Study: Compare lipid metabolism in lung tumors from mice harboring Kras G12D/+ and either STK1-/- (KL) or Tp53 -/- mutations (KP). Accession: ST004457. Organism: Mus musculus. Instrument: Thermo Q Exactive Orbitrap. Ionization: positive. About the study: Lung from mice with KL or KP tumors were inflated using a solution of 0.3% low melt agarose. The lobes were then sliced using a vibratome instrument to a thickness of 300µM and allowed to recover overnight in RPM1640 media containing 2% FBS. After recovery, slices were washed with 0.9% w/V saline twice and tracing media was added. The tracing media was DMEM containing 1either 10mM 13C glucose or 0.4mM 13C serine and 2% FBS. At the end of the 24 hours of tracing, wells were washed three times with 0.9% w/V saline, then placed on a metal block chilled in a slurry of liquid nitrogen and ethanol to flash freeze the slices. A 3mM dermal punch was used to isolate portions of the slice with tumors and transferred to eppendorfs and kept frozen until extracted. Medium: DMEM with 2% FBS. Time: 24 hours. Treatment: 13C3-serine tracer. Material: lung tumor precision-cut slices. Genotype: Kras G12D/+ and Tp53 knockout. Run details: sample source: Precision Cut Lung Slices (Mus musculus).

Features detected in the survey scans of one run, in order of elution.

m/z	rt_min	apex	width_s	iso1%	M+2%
1427.995	16.42	2.1e6	17	91	49
686.680	16.42	1.3e6	7	-	-
939.683	16.42	1.2e6	27	76	-
996.782	16.42	1.1e6	11	27	-
937.805	16.42	6.5e5	8	-	-
1445.022	16.43	3.0e6	12	76	43
858.694	16.43	1.1e6	9	-	-
746.665	16.44	9.2e5	7	54	-
684.613	16.45	2.9e6	10	51	16
712.602	16.45	1.8e6	22	52	-
876.732	16.45	1.8e6	12	-	-
881.741	16.45	1.2e6	25	-	-
1053.920	16.45	1.0e6	17	-	-
923.709	16.46	4.4e6	28	-	-
995.779	16.46	4.0e6	10	-	-
911.790	16.46	2.5e6	17	-	-
611.597	16.48	6.4e5	6	-	-
875.730	16.48	5.5e6	14	-	-
941.808	16.48	1.7e6	17	79	-
987.894	16.48	6.7e5	9	-	-
849.694	16.49	3.6e6	17	-	-
953.756	16.50	4.7e6	20	-	-
999.820	16.50	3.3e6	24	39	-
909.786	16.50	1.8e6	24	-	-
947.709	16.50	1.0e6	11	-	-
589.516	16.50	9.8e5	5	-	-
955.762	16.50	9.8e5	27	49	-
914.763	16.50	8.2e5	17	-	-
827.712	16.50	7.7e5	7	58	-
891.779	16.50	6.5e5	26	-	-
881.760	16.51	1.0e6	19	-	-
625.519	16.53	1.2e6	20	-	-
538.527	16.53	8.5e5	27	-	-
912.764	16.53	8.3e5	6	-	-
597.487	16.53	8.3e5	21	-	-
954.759	16.54	3.0e6	21	-	-
806.723	16.55	5.0e6	27	61	19
850.697	16.55	2.2e6	17	-	-
863.749	16.55	1.6e6	36	-	-
916.779	16.55	7.2e5	18	-	-
998.816	16.55	4.4e6	28	-	-
920.719	16.55	3.5e6	23	-	-
602.522	16.55	3.3e6	12	-	-
913.762	16.55	1.3e6	26	-	-
969.731	16.55	1.2e6	15	66	31
1153.860	16.55	9.5e5	6	-	-
565.555	16.55	8.9e5	27	-	-
865.668	16.55	8.7e5	21	72	-
626.522	16.55	7.9e5	15	-	-
862.749	16.57	2.2e6	10	-	-
1779.537	16.57	8.2e5	17	-	-
1785.579	16.57	8.1e5	9	-	-
1454.011	16.58	5.5e6	11	91	40
1476.996	16.58	2.5e6	12	-	-
1784.493	16.58	7.4e5	16	-	-
1152.856	16.59	1.0e6	7	-	-
864.750	16.60	7.1e5	26	-	-
860.797	16.61	2.7e6	20	-	-
893.837	16.61	8.2e5	14	-	-
1780.542	16.61	7.9e5	14	93	-
921.721	16.62	1.3e6	22	-	-
1475.992	16.62	3.0e6	12	-	-
1785.498	16.62	8.0e5	20	-	-
1784.571	16.62	6.7e5	11	-	-
919.716	16.63	5.3e6	26	-	-
928.795	16.63	3.4e6	18	58	-
907.772	16.63	2.5e6	38	-	-
940.807	16.63	2.3e6	20	-	-
841.766	16.63	1.4e6	24	49	-
1478.000	16.63	1.4e6	12	-	-
1457.020	16.63	9.9e5	12	22	-
670.634	16.63	9.2e5	7	39	-
604.538	16.63	8.3e5	17	-	-
748.687	16.63	8.2e5	17	-	-
773.662	16.64	1.2e6	12	57	-
1128.315	16.65	5.4e6	7	106	104
523.472	16.65	7.8e5	16	54	-
994.734	16.65	6.9e5	13	-	-
957.787	16.65	6.7e5	10	-	-
979.762	16.66	1.1e6	14	-	-
892.834	16.66	1.0e6	34	-	-
913.833	16.66	8.4e5	24	-	-
900.743	16.67	4.9e6	16	56	-
908.775	16.67	1.4e6	31	-	-
635.597	16.67	1.0e6	7	60	-
922.766	16.67	9.1e5	23	26	-
922.723	16.67	6.4e5	9	-	-
915.776	16.68	1.3e6	34	-	-
546.524	16.69	2.3e6	7	41	-
529.498	16.69	2.1e6	7	49	-
603.535	16.69	1.6e6	35	-	-
967.819	16.69	1.2e6	8	-	-
1050.927	16.69	7.5e5	13	-	-
865.804	16.71	2.7e6	20	36	-
993.731	16.72	9.7e5	13	-	-
809.490	16.72	9.0e5	7	45	-
913.805	16.72	6.5e5	7	-	-
977.756	16.73	3.7e6	14	72	-
864.801	16.74	4.1e6	23	-	-
746.681	16.74	3.8e6	23	54	-
628.623	16.74	1.2e6	7	49	-
930.789	16.74	1.2e6	17	74	-
914.816	16.75	1.1e6	31	-	-
611.597	16.75	1.1e6	6	-	-
883.726	16.75	7.8e5	15	-	-
594.589	16.75	7.7e5	5	-	-
971.779	16.76	5.4e6	26	-	-
593.586	16.76	1.0e6	7	-	-
916.686	16.76	1.0e6	24	-	-
923.746	16.76	6.3e5	29	-	-
710.629	16.77	2.1e6	15	-	-
784.644	16.77	1.9e6	10	59	26
696.649	16.77	1.8e6	13	43	-
989.698	16.77	1.3e6	25	-	-
915.817	16.77	8.2e5	25	-	-
960.875	16.77	7.9e5	5	-	-
910.858	16.78	3.0e6	29	-	-
840.765	16.78	1.3e6	8	-	-
661.613	16.81	1.1e6	16	-	-
638.586	16.81	1.0e6	14	-	-
1048.833	16.81	8.4e5	17	-	-
924.763	16.82	7.9e5	7	73	-
959.745	16.83	1.0e6	13	79	-
987.855	16.83	1.0e6	13	-	-
724.717	16.83	9.4e5	7	47	-
660.613	16.83	8.7e5	24	-	-
609.524	16.83	7.5e5	16	-	-
909.857	16.84	4.9e6	31	-	-
863.691	16.84	4.4e6	13	69	24
856.739	16.84	3.7e6	29	-	-
990.701	16.84	1.1e6	21	44	-
711.632	16.84	1.0e6	14	-	-
986.852	16.84	9.8e5	25	-	-
888.766	16.84	8.7e5	13	59	-
908.853	16.85	2.1e6	23	-	-
932.762	16.85	7.4e5	15	-	-
1049.835	16.85	6.8e5	20	-	-
911.862	16.88	1.8e6	22	38	25
907.851	16.89	4.7e6	28	-	-
627.534	16.89	2.5e6	12	48	-
857.742	16.89	2.0e6	26	39	-
957.864	16.89	1.2e6	39	-	-
959.872	16.89	9.4e5	24	-	-
885.672	16.89	8.3e5	13	-	-
930.756	16.89	4.0e6	15	59	-
1503.012	16.89	1.5e6	11	59	-
900.713	16.90	3.9e6	25	-	-
915.683	16.90	1.6e6	25	-	-
932.806	16.90	1.5e6	20	61	-
938.817	16.90	1.2e6	22	-	-
936.775	16.90	6.8e5	15	51	77
882.781	16.91	5.8e6	18	25	-
1497.053	16.91	3.7e6	12	110	44
885.730	16.91	2.6e6	19	-	-
914.854	16.91	1.0e6	43	-	-
1272.159	16.91	6.2e5	12	78	-
647.573	16.92	3.6e6	20	-	-
1480.026	16.92	2.9e6	11	98	47
1018.785	16.92	2.8e6	12	-	-
535.508	16.92	2.1e6	22	42	-
959.803	16.92	9.5e5	13	-	-
887.736	16.92	7.1e5	14	-	-
918.812	16.93	6.6e5	6	-	-
822.754	16.94	4.2e6	2	51	-
815.700	16.94	3.0e6	2	61	-
923.789	16.94	2.9e6	2	-	-
813.684	16.94	2.6e6	2	61	-
1502.008	16.94	1.9e6	11	-	-
650.644	16.94	1.5e6	2	-	-
632.634	16.94	1.4e6	2	44	-
703.574	16.94	1.3e6	2	-	-
843.730	16.94	1.1e6	4	-	-
651.647	16.94	1.1e6	3	-	-
811.668	16.94	9.3e5	2	-	-
762.601	16.94	7.6e5	2	-	-
787.666	16.94	7.0e5	4	-	-
864.766	16.94	6.7e5	13	62	-
1269.210	16.94	6.4e5	8	-	-
1019.788	16.95	2.3e6	13	40	-
886.733	16.95	1.6e6	16	-	-
522.524	16.95	9.4e5	7	44	-
656.618	16.95	6.9e5	7	-	-
505.498	16.95	6.3e5	7	51	-
1077.929	16.96	2.7e6	20	73	31
725.693	16.96	1.4e6	18	63	-
813.733	16.96	1.1e6	10	-	-
835.715	16.96	1.0e6	16	-	-
509.493	16.96	9.8e5	17	46	-
675.684	16.96	9.3e5	7	-	-
836.718	16.96	9.1e5	9	-	-
915.855	16.96	7.0e5	50	-	-
1104.856	16.96	6.6e5	12	-	-
836.800	16.96	1.1e6	9	-	-
973.724	16.97	5.5e6	25	70	30
901.717	16.97	1.1e6	23	-	-
946.734	16.97	6.5e5	14	-	-
899.710	16.98	6.1e6	25	-	-
692.691	16.98	2.5e6	8	41	17
648.577	16.98	1.7e6	20	-	-
1267.203	16.98	1.2e6	12	93	-
